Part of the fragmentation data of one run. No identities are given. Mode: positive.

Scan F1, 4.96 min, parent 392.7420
375.0712 | 96 / 374.0666 | 63 / 373.0776 | 100 / 361.0753 | 34 / 359.0388 | 22 / 357.0607 | 38 / 355.0674 | 20 / 301.0782 | 45 / 300.0503 | 26 / 271.0898 | 26 / 255.0966 | 21 / 184.1332 | 25 / 183.0806 | 86 / 179.0809 | 40

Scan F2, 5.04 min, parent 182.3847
164.9591 | 11 / 163.0347 | 100 / 162.0830 | 5 / 145.1702 | 21 / 139.1468 | 35 / 138.0458 | 9 / 137.1458 | 7 / 136.0529 | 8 / 135.0988 | 34 / 125.0977 | 17 / 124.0237 | 35 / 120.9904 | 11 / 117.0833 | 59 / 109.1458 | 10

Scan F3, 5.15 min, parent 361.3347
343.0903 | 52 / 325.0913 | 37 / 297.0988 | 29 / 287.0711 | 67 / 285.0970 | 100 / 269.0962 | 64 / 267.0327 | 30 / 265.0488 | 28 / 241.0759 | 63 / 239.1248 | 36 / 227.0467 | 42 / 225.0842 | 32 / 213.0480 | 32 / 211.0994 | 26

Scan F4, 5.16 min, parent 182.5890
166.0526 | 5 / 164.1157 | 10 / 163.0235 | 100 / 138.9594 | 12 / 137.0177 | 2 / 121.1350 | 31 / 111.0791 | 4

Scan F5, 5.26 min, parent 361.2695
343.0941 | 27 / 341.0996 | 13 / 326.1278 | 8 / 325.1192 | 100 / 307.1043 | 22 / 297.1141 | 8 / 286.0666 | 7 / 285.0746 | 100 / 283.0897 | 9 / 279.1192 | 10 / 269.0776 | 12 / 267.0759 | 17 / 249.0675 | 14 / 239.0979 | 8

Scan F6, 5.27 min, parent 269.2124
251.0719 | 100 / 250.0968 | 16 / 249.0472 | 59 / 233.1291 | 27 / 225.0400 | 40 / 223.1101 | 16 / 219.0740 | 19 / 209.1044 | 53 / 207.0442 | 45 / 205.0489 | 20 / 185.0848 | 74 / 182.9719 | 21 / 165.0867 | 15 / 141.0620 | 28

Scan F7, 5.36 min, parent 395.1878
377.1006 | 36 / 376.1748 | 19 / 375.1125 | 45 / 363.1531 | 14 / 359.1610 | 22 / 301.0283 | 11 / 215.0749 | 79 / 197.0537 | 26 / 182.0996 | 17 / 181.0628 | 100 / 163.0762 | 49 / 155.0342 | 14 / 139.0891 | 20 / 125.0822 | 55

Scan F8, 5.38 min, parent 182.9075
181.0218 | 11 / 164.1151 | 5 / 163.0972 | 100 / 153.0840 | 4 / 150.9987 | 23 / 142.0174 | 1 / 139.0759 | 12 / 135.0988 | 17 / 125.0695 | 9 / 123.0057 | 23 / 122.0104 | 3 / 121.0836 | 4 / 111.0575 | 5 / 107.0531 | 4

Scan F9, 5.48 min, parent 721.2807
702.9194 | 11 / 648.0223 | 15 / 362.9423 | 20 / 362.2422 | 26 / 361.1342 | 87 / 344.8704 | 19 / 344.3988 | 12 / 343.8994 | 26 / 343.1495 | 100 / 324.9655 | 13 / 307.1251 | 17 / 302.1479 | 13 / 297.0833 | 12 / 256.9712 | 47

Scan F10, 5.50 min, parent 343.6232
326.1712 | 18 / 325.0771 | 100 / 308.1608 | 11 / 307.0847 | 35 / 297.1005 | 30 / 285.1040 | 18 / 281.1951 | 13 / 269.1273 | 25 / 258.0802 | 12 / 257.0229 | 21 / 225.0799 | 23 / 223.0192 | 8 / 215.0068 | 8 / 175.0431 | 9

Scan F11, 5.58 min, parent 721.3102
703.1370 | 12 / 362.0515 | 19 / 361.1155 | 75 / 359.0685 | 9 / 344.1452 | 32 / 343.6804 | 13 / 343.1040 | 100 / 325.0749 | 29 / 307.1288 | 10 / 301.1205 | 12 / 297.1442 | 18 / 283.1450 | 10 / 257.0460 | 25 / 239.0814 | 13

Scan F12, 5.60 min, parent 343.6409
326.2075 | 53 / 325.1386 | 100 / 324.3083 | 19 / 308.1920 | 89 / 307.0870 | 19 / 306.3054 | 21 / 297.1361 | 43 / 290.2226 | 53 / 281.1314 | 17 / 272.1835 | 29 / 266.1778 | 27 / 257.0441 | 41 / 231.1908 | 16 / 213.1475 | 17

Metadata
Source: Fungi
Mass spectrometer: amaZon X
Preparation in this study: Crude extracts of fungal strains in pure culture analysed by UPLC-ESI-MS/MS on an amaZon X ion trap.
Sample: setting: root endosphere isolate; material: crude extract of pure fungal culture; method: UPLC-ESI-MS/MS, amaZon X
Data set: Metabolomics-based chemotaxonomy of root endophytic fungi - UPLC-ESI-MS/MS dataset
